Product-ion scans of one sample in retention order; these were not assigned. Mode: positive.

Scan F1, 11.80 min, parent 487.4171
1) 109.1095 / 3
2) 135.1152 / 1
3) 165.0900 / 2
4) 227.1230 / 2
5) 234.1777 / 2
6) 419.9772 / 2
7) 449.3387 / 1
8) 463.9519 / 1
9) 470.4435 / 1
10) 471.4591 / 4
11) 471.5542 / 1
12) 473.4502 / 1
13) 485.3511 / 6
14) 485.4880 / 3
15) 487.4113 / 100

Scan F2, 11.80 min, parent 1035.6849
1) 196.1204 / 10
2) 233.1372 / 10
3) 246.0255 / 9
4) 277.2157 / 10
5) 301.2256 / 9
6) 311.1694 / 10
7) 313.2766 / 14
8) 315.1978 / 11
9) 367.1990 / 11
10) 487.4151 / 12
11) 639.5110 / 11
12) 702.8829 / 11
13) 715.3967 / 10
14) 724.4526 / 14
15) 729.4249 / 11
16) 784.4610 / 10
17) 795.4669 / 12
18) 809.4836 / 11
19) 811.4984 / 11
20) 837.5108 / 11
21) 866.5189 / 10
22) 897.5283 / 12
23) 947.5933 / 22
24) 948.5847 / 12
25) 1032.7017 / 12
26) 1033.6382 / 18
27) 1033.6871 / 19
28) 1035.6738 / 100

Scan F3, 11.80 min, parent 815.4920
1) 145.1073 / 8
2) 158.9626 / 9
3) 226.9512 / 30
4) 242.9229 / 10
5) 294.9386 / 24
6) 302.1209 / 8
7) 326.1714 / 10
8) 344.1219 / 9
9) 348.1878 / 8
10) 373.2081 / 20
11) 374.2309 / 9
12) 460.2724 / 9
13) 487.2408 / 28
14) 488.2460 / 10
15) 505.2441 / 13
16) 513.2599 / 19
17) 514.2543 / 20
18) 515.2801 / 10
19) 540.2432 / 8
20) 593.5543 / 9
21) 749.5168 / 29
22) 799.6663 / 11
23) 812.1587 / 10
24) 812.5986 / 19
25) 813.5193 / 26
26) 813.5684 / 23
27) 813.6391 / 19
28) 815.4813 / 100

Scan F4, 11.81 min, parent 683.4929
1) 201.1272 / 10
2) 204.9758 / 10
3) 207.0984 / 8
4) 285.2460 / 7
5) 299.1359 / 8
6) 383.2634 / 7
7) 394.2708 / 8
8) 428.3122 / 8
9) 429.2994 / 9
10) 475.3950 / 8
11) 479.3496 / 11
12) 550.4451 / 7
13) 563.4296 / 12
14) 613.4838 / 16
15) 613.5669 / 7
16) 614.4866 / 24
17) 615.5286 / 9
18) 617.4232 / 10
19) 621.7482 / 8
20) 623.4664 / 11
21) 624.4631 / 13
22) 641.8838 / 9
23) 643.5640 / 7
24) 679.4926 / 9
25) 680.4761 / 12
26) 680.6198 / 14
27) 681.5475 / 17
28) 683.4849 / 100

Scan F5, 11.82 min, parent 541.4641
1) 95.0498 / 2
2) 131.0857 / 1
3) 137.1403 / 1
4) 181.2055 / 1
5) 189.1652 / 1
6) 220.1794 / 1
7) 334.3133 / 1
8) 335.3148 / 1
9) 362.3378 / 1
10) 364.3144 / 1
11) 458.5624 / 1
12) 481.4724 / 1
13) 492.5343 / 1
14) 498.1891 / 2
15) 520.5161 / 1
16) 522.4803 / 1
17) 523.6365 / 2
18) 524.4827 / 3
19) 525.4843 / 1
20) 525.5602 / 1
21) 525.9527 / 1
22) 538.5516 / 2
23) 538.5884 / 2
24) 538.6240 / 2
25) 539.3561 / 1
26) 539.4559 / 6
27) 539.5957 / 3
28) 541.4582 / 100

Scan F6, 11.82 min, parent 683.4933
1) 96.0888 / 4
2) 163.1524 / 5
3) 169.1244 / 5
4) 225.0703 / 5
5) 232.0600 / 6
6) 341.2486 / 5
7) 401.2416 / 7
8) 407.2135 / 4
9) 413.3153 / 4
10) 429.2589 / 5
11) 429.3001 / 4
12) 441.3382 / 5
13) 453.7802 / 6
14) 463.4297 / 5
15) 481.4482 / 5
16) 613.4826 / 17
17) 614.4785 / 10
18) 623.4579 / 8
19) 627.5448 / 5
20) 650.4196 / 5
21) 668.5176 / 4
22) 679.5049 / 7
23) 680.5513 / 6
24) 680.6278 / 11
25) 681.4473 / 12
26) 681.5240 / 13
27) 681.9539 / 5
28) 683.4848 / 100

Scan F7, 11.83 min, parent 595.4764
1) 123.1166 / 8
2) 165.0928 / 9
3) 226.9508 / 6
4) 254.2921 / 6
5) 277.2128 / 7
6) 326.2977 / 7
7) 333.3533 / 10
8) 352.3939 / 6
9) 354.2757 / 6
10) 362.9266 / 8
11) 407.4288 / 8
12) 430.9016 / 8
13) 440.4021 / 8
14) 442.4176 / 6
15) 494.5885 / 6
16) 536.4112 / 6
17) 538.5845 / 6
18) 550.5930 / 6
19) 553.2465 / 6
20) 576.5772 / 6
21) 580.5160 / 7
22) 593.0994 / 6
23) 593.4086 / 8
24) 593.4689 / 10
25) 593.4847 / 12
26) 593.5745 / 9
27) 593.6230 / 7
28) 595.4700 / 100

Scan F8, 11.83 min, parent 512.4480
1) 150.0933 / 7
2) 174.9351 / 6
3) 226.9434 / 8
4) 237.0743 / 8
5) 254.2445 / 7
6) 255.2165 / 11
7) 255.2483 / 7
8) 256.2796 / 9
9) 270.2386 / 9
10) 284.2948 / 7
11) 306.2208 / 7
12) 310.3475 / 7
13) 314.3120 / 6
14) 341.3737 / 7
15) 379.9166 / 7
16) 448.3780 / 6
17) 469.1759 / 6
18) 469.3570 / 7
19) 474.1207 / 7
20) 474.4588 / 7
21) 498.7935 / 10
22) 509.4211 / 24
23) 509.5434 / 20
24) 510.3410 / 17
25) 510.3816 / 11
26) 510.4188 / 5
27) 510.5538 / 19
28) 512.4453 / 100

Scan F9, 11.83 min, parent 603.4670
1) 117.0710 / 4
2) 158.9596 / 4
3) 183.0669 / 6
4) 189.1652 / 6
5) 220.1026 / 4
6) 226.9494 / 5
7) 245.1183 / 4
8) 312.1386 / 5
9) 317.2581 / 4
10) 326.2797 / 5
11) 347.2202 / 4
12) 348.2255 / 8
13) 351.2478 / 4
14) 361.2324 / 5
15) 392.2742 / 4
16) 435.3336 / 5
17) 436.1729 / 4
18) 500.4930 / 4
19) 508.5487 / 5
20) 545.5027 / 5
21) 555.4020 / 4
22) 574.3743 / 4
23) 574.5420 / 5
24) 574.5992 / 4
25) 600.4696 / 21
26) 601.4836 / 100
27) 601.9331 / 5
28) 603.4611 / 37

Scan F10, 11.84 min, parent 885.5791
1) 158.9646 / 9
2) 206.0889 / 10
3) 254.1112 / 9
4) 265.0615 / 11
5) 313.2779 / 10
6) 362.9187 / 10
7) 377.2565 / 9
8) 471.2993 / 12
9) 480.5520 / 10
10) 552.4182 / 10
11) 577.7571 / 9
12) 587.4805 / 9
13) 594.3293 / 17
14) 595.3336 / 29
15) 609.3589 / 40
16) 610.2662 / 11
17) 630.3221 / 11
18) 635.3763 / 15
19) 770.8734 / 12
20) 778.6121 / 10
21) 815.4745 / 18
22) 816.4893 / 12
23) 865.5664 / 13
24) 867.5673 / 9
25) 881.5607 / 12
26) 883.5851 / 36
27) 883.6520 / 23
28) 885.5664 / 100

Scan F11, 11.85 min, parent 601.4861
1) 158.9625 / 3
2) 192.1057 / 3
3) 209.1145 / 2
4) 226.9555 / 2
5) 269.2451 / 2
6) 284.2895 / 2
7) 294.9449 / 2
8) 305.1910 / 3
9) 319.2431 / 3
10) 347.2175 / 11
11) 349.2404 / 3
12) 354.3022 / 2
13) 362.9218 / 2
14) 375.2468 / 2
15) 376.1207 / 3
16) 430.9061 / 2
17) 467.3286 / 2
18) 524.4792 / 2
19) 530.5295 / 2
20) 563.4617 / 2
21) 570.8416 / 2
22) 579.3230 / 2
23) 597.4844 / 2
24) 597.5287 / 2
25) 598.5049 / 18
26) 599.3574 / 2
27) 599.4691 / 19
28) 601.4807 / 100

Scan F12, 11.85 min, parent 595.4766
1) 160.1212 / 7
2) 226.9537 / 5
3) 294.9414 / 7
4) 298.3076 / 6
5) 325.1952 / 7
6) 325.2741 / 5
7) 362.9248 / 5
8) 483.4231 / 8
9) 493.5536 / 8
10) 561.5358 / 6
11) 592.4869 / 7
12) 593.4622 / 27
13) 593.6450 / 5
14) 595.4715 / 100

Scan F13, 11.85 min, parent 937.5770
1) 226.9559 / 19
2) 313.2720 / 22
3) 338.2260 / 13
4) 413.2347 / 13
5) 501.2416 / 13
6) 537.2549 / 22
7) 554.2507 / 16
8) 555.2568 / 23
9) 571.2554 / 44
10) 572.2637 / 96
11) 573.2678 / 56
12) 599.2481 / 38
13) 600.2474 / 28
14) 613.2479 / 13
15) 613.2823 / 18
16) 615.2768 / 19
17) 640.2578 / 32
18) 641.2643 / 56
19) 659.2724 / 85
20) 660.2751 / 49
21) 662.2786 / 17
22) 685.3839 / 13
23) 833.5465 / 14
24) 921.5771 / 13
25) 933.6224 / 14
26) 933.7244 / 15
27) 935.5506 / 24
28) 937.5688 / 100

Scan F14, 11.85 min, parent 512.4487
1) 135.1132 / 7
2) 224.2501 / 13
3) 226.9555 / 8
4) 240.2445 / 8
5) 240.2723 / 10
6) 252.2619 / 7
7) 257.2699 / 10
8) 264.2652 / 11
9) 274.1793 / 7
10) 326.3267 / 9
11) 357.7647 / 8
12) 373.3736 / 7
13) 449.3901 / 7
14) 465.5228 / 8
15) 469.3556 / 11
16) 469.4220 / 7
17) 474.4635 / 13
18) 492.4792 / 14
19) 493.4077 / 7
20) 493.4785 / 9
21) 508.5267 / 7
22) 509.4062 / 16
23) 509.5456 / 43
24) 510.3505 / 11
25) 510.4195 / 16
26) 510.5569 / 20
27) 510.8677 / 9
28) 512.4451 / 100

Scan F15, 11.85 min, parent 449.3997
1) 172.1012 / 6
2) 226.9495 / 6
3) 243.9358 / 9
4) 287.1389 / 5
5) 447.2243 / 4
6) 447.3689 / 6
7) 449.3965 / 100

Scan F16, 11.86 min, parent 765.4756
1) 133.1034 / 8
2) 146.1163 / 12
3) 254.1622 / 8
4) 261.2261 / 8
5) 323.1999 / 12
6) 347.1980 / 22
7) 348.1938 / 15
8) 349.2367 / 8
9) 373.2213 / 8
10) 419.2766 / 8
11) 462.2654 / 10
12) 463.2417 / 24
13) 464.2478 / 16
14) 464.3045 / 9
15) 465.2615 / 18
16) 466.2708 / 8
17) 487.2489 / 20
18) 494.5756 / 8
19) 522.6019 / 10
20) 728.0082 / 8
21) 733.4529 / 8
22) 747.5048 / 8
23) 761.5455 / 9
24) 762.4984 / 8
25) 762.5649 / 12
26) 763.5231 / 9
27) 763.5553 / 15
28) 765.4728 / 100

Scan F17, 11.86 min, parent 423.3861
1) 103.0528 / 8
2) 158.9698 / 8
3) 159.1204 / 7
4) 212.2460 / 6
5) 216.9195 / 7
6) 218.9144 / 8
7) 245.1621 / 7
8) 341.1276 / 8
9) 363.2479 / 6
10) 419.3217 / 6
11) 420.3209 / 7
12) 421.2498 / 7
13) 421.3706 / 5
14) 423.3815 / 100

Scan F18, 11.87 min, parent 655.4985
1) 109.1025 / 1
2) 159.1032 / 1
3) 183.0803 / 1
4) 217.8818 / 1
5) 269.1306 / 1
6) 287.2736 / 1
7) 379.2999 / 1
8) 389.4764 / 1
9) 394.3129 / 1
10) 397.2384 / 2
11) 398.2213 / 1
12) 401.2575 / 1
13) 506.5309 / 1
14) 534.3295 / 1
15) 586.4629 / 1
16) 588.4587 / 1
17) 595.4697 / 2
18) 596.4818 / 1
19) 597.4835 / 3
20) 621.5406 / 1
21) 647.8637 / 1
22) 650.4956 / 1
23) 651.4971 / 1
24) 652.4650 / 1
25) 652.5159 / 2
26) 653.4818 / 5
27) 653.7891 / 1
28) 655.4909 / 100

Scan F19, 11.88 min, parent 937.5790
1) 237.1141 / 8
2) 362.9307 / 24
3) 471.3597 / 8
4) 522.6212 / 9
5) 537.2477 / 26
6) 555.2590 / 12
7) 571.2560 / 18
8) 572.2631 / 39
9) 573.2687 / 22
10) 574.2670 / 11
11) 590.2865 / 8
12) 599.2505 / 32
13) 600.2541 / 29
14) 601.2587 / 11
15) 615.2847 / 12
16) 640.2603 / 11
17) 641.2602 / 21
18) 658.2582 / 12
19) 659.2690 / 73
20) 660.2707 / 33
21) 661.2738 / 20
22) 662.2833 / 9
23) 768.3557 / 10
24) 919.5735 / 9
25) 933.5341 / 9
26) 934.6517 / 11
27) 935.5352 / 12
28) 937.5698 / 100

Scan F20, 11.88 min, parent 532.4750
1) 150.0860 / 4
2) 181.0554 / 4
3) 183.0669 / 5
4) 226.9524 / 4
5) 227.9639 / 5
6) 231.0242 / 5
7) 264.2746 / 6
8) 276.2691 / 4
9) 281.1301 / 4
10) 299.1982 / 4
11) 308.1323 / 4
12) 308.3070 / 4
13) 312.2827 / 4
14) 352.3564 / 4
15) 366.1328 / 5
16) 402.3666 / 5
17) 417.2088 / 5
18) 461.2256 / 5
19) 467.2206 / 4
20) 467.3970 / 4
21) 489.2470 / 4
22) 500.4795 / 4
23) 505.2058 / 4
24) 528.2739 / 4
25) 529.3831 / 10
26) 530.4304 / 7
27) 530.5229 / 48
28) 532.4697 / 100

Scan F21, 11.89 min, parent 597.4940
1) 143.0909 / 1
2) 226.9493 / 2
3) 313.1869 / 1
4) 345.2563 / 1
5) 347.1932 / 1
6) 352.6773 / 1
7) 362.9319 / 1
8) 418.8970 / 1
9) 433.9346 / 1
10) 434.3641 / 2
11) 435.3691 / 2
12) 441.3501 / 1
13) 452.3765 / 2
14) 487.3684 / 1
15) 532.4693 / 8
16) 533.4694 / 2
17) 537.4600 / 1
18) 548.9938 / 1
19) 576.5295 / 1
20) 577.5384 / 1
21) 594.4728 / 2
22) 594.5800 / 1
23) 594.6527 / 1
24) 595.3787 / 1
25) 595.4702 / 11
26) 595.6578 / 1
27) 595.9028 / 1
28) 597.4889 / 100

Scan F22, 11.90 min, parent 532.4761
1) 121.0602 / 2
2) 158.9674 / 4
3) 193.1881 / 3
4) 216.1868 / 3
5) 226.9476 / 9
6) 264.2549 / 3
7) 276.2688 / 3
8) 277.1892 / 3
9) 298.2863 / 4
10) 304.3078 / 3
11) 321.3012 / 3
12) 326.3116 / 3
13) 344.9975 / 3
14) 362.9290 / 3
15) 398.3757 / 4
16) 415.2105 / 3
17) 447.0044 / 4
18) 487.4352 / 3
19) 491.4721 / 3
20) 512.4468 / 3
21) 516.2474 / 4
22) 519.6174 / 3
23) 525.0303 / 3
24) 529.3687 / 4
25) 529.5503 / 5
26) 530.4348 / 8
27) 530.5251 / 50
28) 532.4690 / 100

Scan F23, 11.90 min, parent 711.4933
1) 133.1054 / 29
2) 145.0450 / 26
3) 205.1297 / 27
4) 233.1798 / 25
5) 235.0857 / 25
6) 243.9632 / 29
7) 309.1459 / 23
8) 313.2397 / 25
9) 331.1181 / 24
10) 359.2155 / 24
11) 405.2697 / 25
12) 408.2314 / 25
13) 442.4128 / 24
14) 459.2226 / 50
15) 461.3576 / 25
16) 470.3399 / 25
17) 475.3906 / 35
18) 495.5664 / 50
19) 617.5073 / 26
20) 641.4672 / 26
21) 642.4689 / 25
22) 655.4905 / 69
23) 656.5342 / 25
24) 699.3598 / 26
25) 707.5313 / 37
26) 709.4927 / 100
27) 709.5635 / 37
28) 709.9633 / 33

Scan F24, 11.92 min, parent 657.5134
1) 595.4689 / 4
2) 597.4875 / 4
3) 654.4975 / 3
4) 655.4919 / 94
5) 657.5071 / 100

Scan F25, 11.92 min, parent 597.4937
1) 109.0660 / 1
2) 109.1075 / 1
3) 119.0866 / 1
4) 158.9645 / 1
5) 193.1108 / 1
6) 243.2366 / 1
7) 269.1043 / 1
8) 269.3035 / 1
9) 326.2651 / 1
10) 329.1619 / 1
11) 339.1963 / 1
12) 340.3702 / 2
13) 362.9287 / 1
14) 434.3641 / 2
15) 435.3624 / 1
16) 444.3073 / 1
17) 485.3980 / 1
18) 530.5175 / 1
19) 532.4658 / 3
20) 533.4708 / 1
21) 564.5575 / 1
22) 578.4979 / 2
23) 579.8061 / 1
24) 580.9329 / 1
25) 589.2036 / 1
26) 594.8090 / 1
27) 595.4768 / 5
28) 597.4869 / 100

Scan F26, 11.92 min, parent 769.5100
1) 141.0523 / 4
2) 209.0969 / 3
3) 226.9545 / 5
4) 327.1501 / 3
5) 327.2329 / 6
6) 347.2157 / 3
7) 415.2514 / 3
8) 439.3416 / 3
9) 464.8358 / 3
10) 465.2580 / 5
11) 466.2628 / 4
12) 467.2768 / 13
13) 468.2809 / 4
14) 473.2670 / 3
15) 501.3300 / 3
16) 515.2783 / 3
17) 525.3820 / 3
18) 531.4807 / 4
19) 585.4461 / 3
20) 597.4862 / 8
21) 602.4664 / 3
22) 614.9140 / 3
23) 765.4733 / 4
24) 765.5695 / 4
25) 766.5445 / 4
26) 767.4777 / 6
27) 767.5250 / 10
28) 769.4994 / 100

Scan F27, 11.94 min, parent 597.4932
1) 595.4766 / 1
2) 597.4879 / 100

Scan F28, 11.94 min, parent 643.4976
1) 137.0983 / 2
2) 159.0600 / 2
3) 161.1325 / 2
4) 173.1548 / 2
5) 174.1305 / 2
6) 181.0768 / 2
7) 183.0642 / 2
8) 235.0913 / 6
9) 237.1079 / 2
10) 259.2064 / 3
11) 362.9176 / 2
12) 387.2890 / 2
13) 399.2983 / 4
14) 404.2771 / 2
15) 483.5057 / 2
16) 516.8994 / 2
17) 519.4138 / 3
18) 523.4597 / 2
19) 523.4951 / 2
20) 553.4617 / 2
21) 583.4667 / 9
22) 584.4728 / 5
23) 624.5640 / 2
24) 626.9708 / 2
25) 640.9777 / 2
26) 641.4777 / 7
27) 641.5294 / 7
28) 643.4898 / 100

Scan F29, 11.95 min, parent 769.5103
1) 187.0523 / 5
2) 195.0018 / 6
3) 217.1215 / 6
4) 223.0830 / 7
5) 226.9476 / 9
6) 277.1796 / 5
7) 293.2175 / 8
8) 335.2455 / 5
9) 336.1316 / 6
10) 411.1895 / 5
11) 446.3109 / 7
12) 463.2619 / 6
13) 465.2584 / 10
14) 467.2752 / 9
15) 468.2679 / 7
16) 480.5212 / 5
17) 497.3231 / 5
18) 498.8981 / 7
19) 545.4188 / 5
20) 566.8931 / 5
21) 575.4295 / 6
22) 709.5453 / 5
23) 766.6924 / 5
24) 767.4885 / 8
25) 767.5314 / 7
26) 767.5759 / 6
27) 767.6158 / 12
28) 769.4994 / 100

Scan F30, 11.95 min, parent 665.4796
1) 107.0097 / 2
2) 258.2908 / 2
3) 300.1216 / 2
4) 352.3228 / 2
5) 408.2205 / 2
6) 409.2546 / 3
7) 423.2962 / 3
8) 510.5668 / 3
9) 523.5862 / 2
10) 543.4730 / 2
11) 597.4844 / 100
12) 598.4885 / 54
13) 598.5842 / 2
14) 599.4897 / 14
15) 600.4788 / 2
16) 601.4774 / 5
17) 602.4862 / 2
18) 662.4423 / 4
19) 663.4271 / 4
20) 663.4926 / 2
21) 663.5079 / 2
22) 663.5306 / 5

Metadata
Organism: Cyanobacteria
MS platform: maXis
Preparation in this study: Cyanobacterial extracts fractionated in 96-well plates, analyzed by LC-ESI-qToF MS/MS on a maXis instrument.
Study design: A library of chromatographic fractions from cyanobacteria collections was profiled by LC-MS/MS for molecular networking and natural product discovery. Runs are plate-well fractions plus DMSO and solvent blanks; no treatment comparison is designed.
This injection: method: LC-ESI-qToF MS/MS, maXis
Title: Cyanobacteria
Accession: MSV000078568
